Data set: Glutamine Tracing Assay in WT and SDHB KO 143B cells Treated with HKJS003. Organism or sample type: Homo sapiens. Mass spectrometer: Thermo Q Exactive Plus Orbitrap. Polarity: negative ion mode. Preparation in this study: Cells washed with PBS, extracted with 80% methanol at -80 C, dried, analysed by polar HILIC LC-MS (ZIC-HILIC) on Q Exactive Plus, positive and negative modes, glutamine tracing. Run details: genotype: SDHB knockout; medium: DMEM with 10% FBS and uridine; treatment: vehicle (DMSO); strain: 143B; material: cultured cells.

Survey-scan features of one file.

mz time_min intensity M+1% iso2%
106.036 3.12 6.2e4 - -
149.035 3.12 6.1e4 - -
124.039 3.12 5.9e4 - -
215.093 3.12 5.9e4 - -
212.057 3.12 5.6e4 - -
158.054 3.12 5.5e4 - -
178.050 3.14 4.7e5 - -
117.020 3.14 1.1e5 - -
172.040 3.17 1.4e5 - -
192.049 3.17 8.2e4 - -
148.043 3.17 5.7e4 - -
173.118 3.19 5.7e4 - -
108.032 3.19 5.3e4 - -
192.060 3.21 1.1e5 - -
97.003 3.21 7.0e4 - -
76.987 3.21 5.9e4 - -
100.998 3.24 1.4e5 - -
142.050 3.26 8.4e4 - -
144.045 3.26 6.7e4 - -
176.522 3.29 6.2e4 - -
241.083 3.29 2.1e5 - -
98.060 3.31 8.6e4 - -
176.020 3.34 2.6e5 - -
352.041 3.34 8.3e4 - -
375.031 3.34 8.9e4 - -
176.038 3.36 4.2e5 22 -
146.027 3.36 6.1e4 - -
158.035 3.38 9.9e4 - -
137.082 3.38 6.5e4 - -
165.077 3.41 3.5e5 - -
225.089 3.43 1.7e5 - -
117.055 3.43 1.3e5 - -
117.019 3.43 9.1e4 - -
203.057 3.43 7.7e4 - -
131.043 3.43 7.0e4 - -
143.035 3.43 6.1e4 - -
117.928 3.46 8.8e4 - -
238.109 3.48 1.2e5 - -
94.003 3.51 1.4e5 - -
84.027 3.51 8.0e4 - -
104.024 3.51 7.0e4 - -
176.057 3.51 6.9e4 - -
172.070 3.51 6.2e4 - -
180.077 3.51 6.1e4 - -
154.061 3.51 6.0e4 - -
97.003 3.51 5.6e4 - -
123.030 3.51 5.3e4 - -
76.987 3.53 1.1e5 - -
115.014 3.53 9.1e4 - -
376.134 3.55 2.4e5 22 -
456.106 3.58 8.2e4 - -
139.075 3.58 7.4e4 - -
164.115 3.60 1.0e5 - -
117.019 3.60 9.9e4 - -
455.115 3.61 2.2e5 - -
226.552 3.63 3.8e5 28 -
236.096 3.63 1.4e5 - -
135.944 3.63 1.1e5 - -
178.902 3.63 7.0e4 - -
89.023 3.65 4.4e5 - -
199.133 3.68 7.9e4 - -
76.003 3.70 3.3e5 - -
218.103 3.70 2.1e5 - -
174.078 3.70 1.5e5 - -
117.019 3.70 1.4e5 - -
188.057 3.70 1.4e5 - -
239.105 3.70 1.3e5 - -
89.013 3.70 1.3e5 - -
243.100 3.70 1.2e5 - -
200.057 3.70 1.2e5 - -
199.073 3.70 1.1e5 - -
169.051 3.70 1.0e5 - -
230.105 3.70 1.0e5 - -
147.030 3.70 1.0e5 - -
100.998 3.70 9.9e4 - -
142.040 3.70 9.8e4 - -
182.047 3.70 9.6e4 - -
213.078 3.70 9.6e4 - -
193.073 3.70 9.1e4 - -
227.104 3.70 9.1e4 - -
248.998 3.70 9.0e4 - -
224.094 3.70 8.6e4 - -
155.036 3.70 8.4e4 - -
205.073 3.70 7.7e4 - -
215.093 3.70 7.4e4 - -
201.089 3.70 7.2e4 - -
240.089 3.70 7.1e4 - -
149.035 3.70 6.8e4 - -
172.051 3.70 6.8e4 - -
197.083 3.70 6.6e4 - -
269.116 3.70 6.5e4 - -
170.046 3.70 6.5e4 - -
132.039 3.70 6.5e4 - -
95.060 3.70 6.5e4 - -
230.068 3.70 6.2e4 - -
117.045 3.70 6.2e4 - -
126.019 3.70 6.1e4 - -
207.088 3.70 6.1e4 - -
112.998 3.70 6.1e4 - -
212.057 3.70 6.0e4 - -
